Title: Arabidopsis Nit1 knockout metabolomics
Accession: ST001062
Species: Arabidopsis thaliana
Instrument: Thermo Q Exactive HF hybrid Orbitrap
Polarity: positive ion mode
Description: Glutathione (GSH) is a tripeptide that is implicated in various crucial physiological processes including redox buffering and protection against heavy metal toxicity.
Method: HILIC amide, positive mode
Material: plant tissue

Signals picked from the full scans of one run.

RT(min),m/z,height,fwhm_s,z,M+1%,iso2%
1.29,769.4867,2.1e6,3,1,38,17
1.29,92.0370,1.3e6,5,-,-,-
1.29,84.9459,1.1e6,2,-,-,-
1.29,335.2583,1.1e6,2,1,23,-
1.29,225.1852,8.1e5,2,-,-,-
1.29,307.2271,7.2e5,2,-,-,-
1.29,138.0551,7.0e5,2,-,-,-
1.29,637.4689,5.6e5,2,-,-,-
1.29,166.0500,6.8e5,2,-,-,-
1.29,103.0867,6.6e5,2,-,-,-
1.30,74.0601,7.2e5,3,-,-,-
1.30,74.0965,6.7e5,5,-,-,-
1.31,236.1140,4.0e6,2,1,10,7
1.31,191.0817,3.8e6,2,1,11,-
1.31,172.0970,8.0e5,2,-,-,-
1.31,190.1076,5.2e5,1,-,-,-
1.32,88.0758,3.1e6,6,-,-,-
1.32,542.1661,1.7e6,2,1,32,-
1.32,559.1931,6.0e5,2,-,-,-
1.32,166.0977,6.0e5,4,-,-,-
1.32,246.1703,5.6e5,2,-,-,-
1.32,230.1753,2.7e6,2,-,-,-
1.32,212.1648,2.0e6,2,1,15,-
1.33,436.1727,1.7e6,2,1,26,-
1.33,428.1554,9.4e5,2,-,-,-
1.34,405.0794,3.7e6,2,-,-,-
1.34,383.0976,3.4e6,2,-,-,-
1.34,100.0289,1.6e6,2,-,-,-
1.34,100.0310,9.3e5,2,-,-,-
1.34,209.1175,8.7e5,2,-,-,-
1.34,162.0551,5.9e5,2,-,-,-
1.35,378.1300,4.8e6,2,1,17,-
1.35,381.1659,3.4e6,2,1,22,-
1.35,406.1622,2.6e6,2,-,-,-
1.35,358.0898,1.6e6,2,-,-,-
1.35,304.0819,1.4e6,2,-,-,-
1.35,84.0251,1.3e6,2,-,-,-
1.35,361.1036,9.6e5,3,-,-,-
1.35,305.0902,8.5e5,2,-,-,-
1.35,84.0267,7.7e5,2,-,-,-
